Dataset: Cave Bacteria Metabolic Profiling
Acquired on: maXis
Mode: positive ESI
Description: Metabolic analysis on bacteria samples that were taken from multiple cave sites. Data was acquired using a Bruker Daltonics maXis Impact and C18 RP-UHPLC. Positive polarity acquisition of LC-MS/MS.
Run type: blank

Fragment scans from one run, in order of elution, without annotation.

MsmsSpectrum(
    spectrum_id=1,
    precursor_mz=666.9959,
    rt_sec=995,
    ms2={622.0272: 100, 623.0283: 23, 540.0057: 14, 602.0216: 10, 624.0300: 9, 540.9983: 8, 616.7304: 7, 558.0024: 7, 557.9019: 7, 314.1724: 7, 289.1582: 6, 179.9460: 6, 180.0981: 6, 603.0202: 6, 606.8433: 6, 425.1496: 6, 496.1598: 6, 323.0673: 6, 519.9988: 6, 530.3345: 6, 348.1304: 6, 427.1931: 6}
)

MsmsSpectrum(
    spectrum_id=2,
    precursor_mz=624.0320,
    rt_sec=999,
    ms2={622.0290: 100, 540.0043: 12, 477.9872: 4, 558.0140: 4, 393.9697: 3}
)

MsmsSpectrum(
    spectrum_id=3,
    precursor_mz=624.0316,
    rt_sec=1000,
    ms2={622.0294: 100, 540.0049: 12, 477.9875: 4, 558.0148: 4, 393.9695: 3}
)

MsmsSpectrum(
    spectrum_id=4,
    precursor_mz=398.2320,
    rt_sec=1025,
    ms2={115.9588: 100, 133.9682: 44, 331.9515: 20, 157.9678: 18, 247.9320: 18, 355.9568: 18, 204.9689: 17, 167.9410: 17, 329.9534: 17, 353.9586: 17, 267.9391: 14, 208.9625: 14, 375.9557: 14, 113.9639: 14, 316.9784: 14, 393.9762: 13, 373.9626: 13, 395.9569: 13, 295.9754: 13, 269.9366: 12, 289.9340: 12, 333.9470: 12}
)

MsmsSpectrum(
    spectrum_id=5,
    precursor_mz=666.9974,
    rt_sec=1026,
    ms2={622.0244: 100, 540.0044: 19, 623.0245: 17, 455.9919: 11, 582.0104: 7, 453.3879: 6, 624.0446: 6, 624.0113: 6, 340.1694: 5, 382.9668: 5, 274.9286: 5, 287.9496: 5, 321.0556: 5, 331.9532: 5, 377.8145: 5, 392.0446: 5, 451.2741: 5, 430.6556: 5, 245.9350: 5, 319.0358: 5, 352.8455: 5, 297.0979: 5}
)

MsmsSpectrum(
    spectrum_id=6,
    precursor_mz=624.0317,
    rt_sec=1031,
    ms2={622.0288: 100, 540.0050: 11, 477.9880: 5, 558.0149: 3, 393.9697: 3}
)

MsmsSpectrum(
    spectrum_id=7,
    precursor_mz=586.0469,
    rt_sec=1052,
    ms2={558.0128: 100, 586.0444: 29, 332.2714: 16, 234.0588: 15, 252.8882: 15, 455.9850: 15, 181.0545: 14, 559.1331: 14, 110.0717: 14, 138.1258: 14, 559.0143: 14, 172.9861: 13, 244.1366: 13, 272.9153: 13, 159.0087: 13, 310.9396: 13, 160.0933: 12, 194.1120: 12, 435.9601: 12, 226.1710: 12, 309.9590: 12, 393.0370: 12}
)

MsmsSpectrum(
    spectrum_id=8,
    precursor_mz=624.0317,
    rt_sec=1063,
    ms2={622.0289: 100, 540.0046: 11, 477.9881: 4, 558.0149: 3, 393.9687: 3, 475.9917: 3}
)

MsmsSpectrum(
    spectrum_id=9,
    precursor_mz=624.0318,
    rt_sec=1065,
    ms2={622.0286: 100, 540.0046: 11, 477.9875: 5, 558.0144: 4, 393.9695: 3}
)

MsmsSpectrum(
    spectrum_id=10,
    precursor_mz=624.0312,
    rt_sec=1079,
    ms2={622.0288: 100, 540.0042: 13, 477.9876: 5, 558.0142: 4, 475.9925: 3, 393.9699: 3}
)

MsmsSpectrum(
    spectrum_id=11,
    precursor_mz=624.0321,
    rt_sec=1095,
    ms2={622.0287: 100, 540.0047: 13, 477.9882: 5, 558.0140: 5, 475.9916: 3, 393.9696: 3}
)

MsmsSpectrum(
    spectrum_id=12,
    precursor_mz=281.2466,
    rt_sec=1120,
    ms2={149.0234: 100, 150.0266: 22, 121.0294: 22, 147.1134: 20, 213.1262: 19, 139.1078: 16, 192.0985: 14, 98.0685: 13, 141.1360: 12, 165.1630: 12, 93.0710: 11, 169.0947: 11, 211.1506: 11, 222.1120: 11, 122.0319: 10, 95.0827: 10, 119.0834: 10, 128.1044: 10, 137.0965: 10, 109.0993: 10, 247.2401: 10, 248.1064: 10}
)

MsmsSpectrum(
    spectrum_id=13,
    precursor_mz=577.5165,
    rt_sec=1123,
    ms2={577.5153: 100, 109.1004: 53, 137.1361: 49, 575.4097: 42, 337.2320: 36, 321.2309: 34, 453.2061: 33, 301.1422: 30, 297.2311: 29, 165.0915: 25, 191.1106: 24, 177.1336: 23, 350.2405: 23, 213.1075: 23, 163.1460: 22, 303.0479: 22, 265.2488: 22, 135.1346: 22, 170.0497: 22, 209.1191: 21, 303.2348: 21, 187.0191: 21}
)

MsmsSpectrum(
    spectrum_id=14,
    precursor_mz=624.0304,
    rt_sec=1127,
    ms2={622.0283: 100, 540.0041: 11, 558.0139: 5, 477.9872: 5}
)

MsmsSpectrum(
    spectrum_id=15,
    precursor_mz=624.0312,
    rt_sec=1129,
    ms2={622.0287: 100, 540.0043: 11, 477.9872: 5, 558.0133: 4}
)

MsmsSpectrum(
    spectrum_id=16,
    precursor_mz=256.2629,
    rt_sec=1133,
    ms2={256.2612: 100, 117.0766: 14, 128.0639: 11, 254.1898: 11, 97.0633: 11, 121.1637: 10, 116.1021: 9, 211.1445: 9, 147.9994: 9, 187.1794: 9, 199.1316: 9, 225.1228: 9, 123.1123: 8, 198.0391: 8, 212.1190: 8, 95.0836: 8, 157.1018: 8, 200.1230: 8, 208.8746: 8, 139.1089: 8, 91.0549: 8, 103.0916: 8}
)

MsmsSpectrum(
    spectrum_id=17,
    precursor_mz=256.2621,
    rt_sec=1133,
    ms2={256.2631: 100, 102.0914: 17, 155.0878: 11, 114.0934: 11, 100.0726: 10, 133.0032: 10, 171.1192: 9, 183.1116: 9, 125.0964: 9, 195.1074: 9, 119.0897: 9, 120.0799: 8, 131.0846: 8, 116.1072: 8, 214.2231: 8, 144.1347: 8, 176.8531: 8, 131.1233: 8, 153.1409: 8, 111.1172: 7, 148.0841: 7, 201.1620: 7}
)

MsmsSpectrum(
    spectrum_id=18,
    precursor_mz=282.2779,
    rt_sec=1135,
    ms2={183.1170: 100, 211.1466: 89, 199.1479: 85, 121.0992: 76, 159.0783: 70, 123.1141: 66, 173.0951: 65, 181.0991: 62, 107.0846: 62, 169.1014: 59, 155.0823: 58, 143.0839: 58, 158.0701: 58, 255.1740: 58, 135.1176: 56, 159.1184: 56, 137.1337: 55, 171.1183: 54, 197.1318: 54, 173.1262: 52, 95.0858: 49, 131.0857: 46}
)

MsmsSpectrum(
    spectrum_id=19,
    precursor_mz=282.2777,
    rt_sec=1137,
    ms2={121.1013: 100, 133.1012: 76, 134.0936: 70, 161.1337: 69, 149.0314: 67, 109.1011: 66, 225.1631: 66, 243.1662: 61, 159.1149: 60, 145.1007: 58, 159.0813: 58, 183.1150: 53, 185.1305: 53, 215.1398: 51, 150.0260: 50, 173.1315: 50, 173.0922: 49, 95.0856: 46, 185.1670: 46, 217.9251: 45, 242.1651: 44, 255.1691: 44}
)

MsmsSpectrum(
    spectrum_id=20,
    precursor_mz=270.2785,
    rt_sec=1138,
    ms2={258.1949: 100, 173.0906: 69, 201.1639: 65, 270.2757: 54, 147.1181: 53, 163.1091: 50, 159.1175: 46, 203.1452: 42, 171.1140: 41, 230.1630: 39, 217.1582: 38, 177.1334: 38, 162.1030: 36, 119.0859: 35, 215.1404: 35, 107.0463: 34, 117.0723: 33, 109.1024: 33, 145.1000: 33, 95.0863: 32, 147.0847: 32, 110.0823: 32}
)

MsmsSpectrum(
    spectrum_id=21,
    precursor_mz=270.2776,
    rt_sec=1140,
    ms2={201.1620: 100, 270.2774: 94, 258.1982: 92, 163.1110: 66, 131.0844: 38, 215.1449: 37, 175.1451: 34, 133.1025: 34, 111.0792: 32, 188.1198: 30, 145.1025: 29, 149.0980: 29, 149.1278: 29, 189.1602: 27, 199.1505: 26, 186.1801: 26, 159.1138: 24, 217.1591: 24, 117.0712: 24, 121.0632: 23, 173.0978: 23, 135.0809: 21}
)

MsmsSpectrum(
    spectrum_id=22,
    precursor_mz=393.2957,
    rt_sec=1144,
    ms2={149.0220: 100, 150.0257: 13, 134.0984: 6, 393.2904: 5, 322.2509: 5, 155.0904: 4, 229.1552: 4, 345.3029: 4, 179.0487: 4, 311.1808: 3, 235.2005: 3, 117.9818: 3, 289.1584: 3, 185.0129: 3, 185.1292: 3}
)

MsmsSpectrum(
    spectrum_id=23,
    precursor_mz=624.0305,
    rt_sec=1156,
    ms2={622.0291: 100, 540.0049: 14, 477.9886: 6, 558.0155: 4, 393.9685: 4, 475.9921: 3, 455.9864: 3}
)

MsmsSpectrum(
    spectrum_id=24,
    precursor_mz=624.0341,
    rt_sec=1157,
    ms2={622.0284: 100, 540.0046: 12, 477.9883: 6, 558.0156: 4, 455.9854: 3}
)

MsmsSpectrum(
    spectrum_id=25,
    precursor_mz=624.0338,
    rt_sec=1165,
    ms2={622.0291: 100, 540.0061: 15, 477.9893: 6, 558.0161: 5, 393.9693: 3, 475.9933: 3, 455.9854: 3}
)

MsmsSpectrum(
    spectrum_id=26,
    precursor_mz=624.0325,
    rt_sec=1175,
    ms2={622.0289: 100, 540.0043: 14, 477.9879: 6, 558.0154: 5, 475.9923: 5, 393.9689: 4, 455.9866: 3}
)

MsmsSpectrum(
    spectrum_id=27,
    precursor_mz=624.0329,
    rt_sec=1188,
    ms2={622.0293: 100, 540.0061: 12, 477.9885: 4, 558.0159: 4, 393.9705: 3}
)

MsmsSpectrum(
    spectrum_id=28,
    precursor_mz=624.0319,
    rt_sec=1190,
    ms2={622.0295: 100, 540.0055: 12, 477.9879: 5, 558.0150: 4, 475.9928: 4, 393.9692: 3}
)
